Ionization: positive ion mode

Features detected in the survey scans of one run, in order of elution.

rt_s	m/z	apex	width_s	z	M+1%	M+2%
176	185.976	8.1e0	3	-	-	-
176	110.017	8.1e0	7	-	-	-
177	142.960	8.1e0	5	-	-	-
177	200.998	6.6e0	4	-	-	-
179	115.966	1.6e1	8	-	-	-
179	169.979	1.2e1	6	-	-	-
180	102.092	2.9e1	18	-	-	-
182	185.986	1.1e1	6	-	-	-
182	112.016	9.2e0	7	-	-	-
182	117.933	7.1e0	11	-	-	-
183	117.958	7.1e0	4	-	-	-
185	114.962	1.0e1	5	-	-	-
187	157.998	1.1e1	4	-	-	-
187	303.893	7.1e0	5	-	-	-
188	229.157	4.6e1	4	-	-	-
188	115.966	1.4e1	5	-	-	-
188	139.018	9.1e0	5	-	-	-
189	100.507	1.1e1	6	-	-	-
189	126.962	7.1e0	6	-	-	-
190	145.932	1.6e1	5	-	-	-
190	182.978	1.2e1	7	-	-	-
191	166.088	8.1e0	4	-	-	-
192	146.057	3.0e1	4	-	-	-
194	307.170	4.2e1	5	-	-	-
194	128.953	3.5e1	12	-	-	-
194	267.133	3.1e1	4	-	-	-
194	389.236	8.1e0	4	-	-	-
195	112.955	9.5e0	3	-	-	-
195	159.962	8.6e0	5	-	-	-
195	171.995	9.1e0	4	-	-	-
196	130.968	4.8e1	40	-	-	-
196	145.936	1.8e1	6	-	-	-
196	130.010	7.1e0	5	-	-	-
196	111.021	2.3e1	5	-	-	-
197	143.960	7.1e0	5	-	-	-
199	112.012	1.1e1	4	-	-	-
200	128.954	4.2e1	4	-	-	-
201	115.966	1.2e1	11	-	-	-
202	110.018	1.1e1	13	-	-	-
202	111.986	1.0e1	5	-	-	-
203	117.934	9.0e0	6	-	-	-
205	102.092	2.5e1	19	-	-	-
205	169.975	8.1e0	6	-	-	-
206	145.931	1.5e1	3	-	-	-
207	143.955	6.1e0	6	-	-	-
208	158.004	1.4e1	4	-	-	-
208	115.962	1.2e1	6	-	-	-
208	693.083	2.5e1	4	-	-	-
208	114.972	1.3e1	16	-	-	-
208	316.225	1.2e1	4	-	-	-
209	100.509	9.1e0	6	-	-	-
210	128.952	4.2e1	16	-	-	-
211	612.153	1.0e1	3	-	-	-
211	116.069	6.3e0	8	-	-	-
211	154.996	1.9e1	5	-	-	-
212	111.020	3.1e1	13	-	-	-
212	259.107	8.8e0	6	-	-	-
213	127.078	2.0e1	3	-	-	-
213	110.018	1.3e1	7	-	-	-
213	233.986	1.7e1	3	-	-	-
214	743.218	2.0e1	3	-	-	-
215	158.004	1.1e1	4	-	-	-
216	130.968	4.4e1	5	-	-	-
216	102.094	2.4e1	7	-	-	-
216	1161.292	5.1e1	3	-	-	-
216	607.609	3.6e1	3	-	-	-
216	1215.203	2.8e1	3	-	-	-
216	461.111	7.8e0	3	-	-	-
217	585.340	1.1e1	4	-	-	-
217	693.086	3.8e1	4	1	29	-
217	338.546	2.0e1	3	-	-	-
217	600.115	7.1e0	3	-	-	-
219	177.054	3.4e1	4	-	-	-
220	159.967	1.0e1	9	-	-	-
221	293.121	1.6e1	3	-	-	-
221	130.965	3.9e1	4	-	-	-
221	154.999	2.4e1	6	-	-	-
221	191.150	1.1e1	3	-	-	-
222	111.021	2.8e1	6	-	-	-
223	186.959	3.4e1	8	-	-	-
223	201.010	1.2e1	4	-	-	-
223	263.125	9.1e0	4	-	-	-
224	407.175	1.2e1	3	-	-	-
225	110.018	1.6e1	16	-	-	-
225	667.849	1.1e1	4	-	-	-
225	145.929	9.4e0	3	-	-	-
225	112.016	1.5e1	9	-	-	-
226	408.182	4.4e1	4	-	-	-
226	236.947	7.1e0	4	-	-	-
226	114.973	9.1e0	3	-	-	-
227	265.154	4.1e1	3	-	-	-
227	743.191	1.8e1	3	-	-	-
228	603.135	4.1e1	7	-	-	-
228	680.063	3.9e1	5	-	-	-
228	169.980	8.1e0	5	-	-	-
229	579.132	3.6e1	8	-	-	-
229	139.986	7.4e0	4	-	-	-
229	139.024	6.8e0	12	-	-	-
229	102.090	2.1e1	10	-	-	-
229	634.550	1.8e1	4	-	-	-
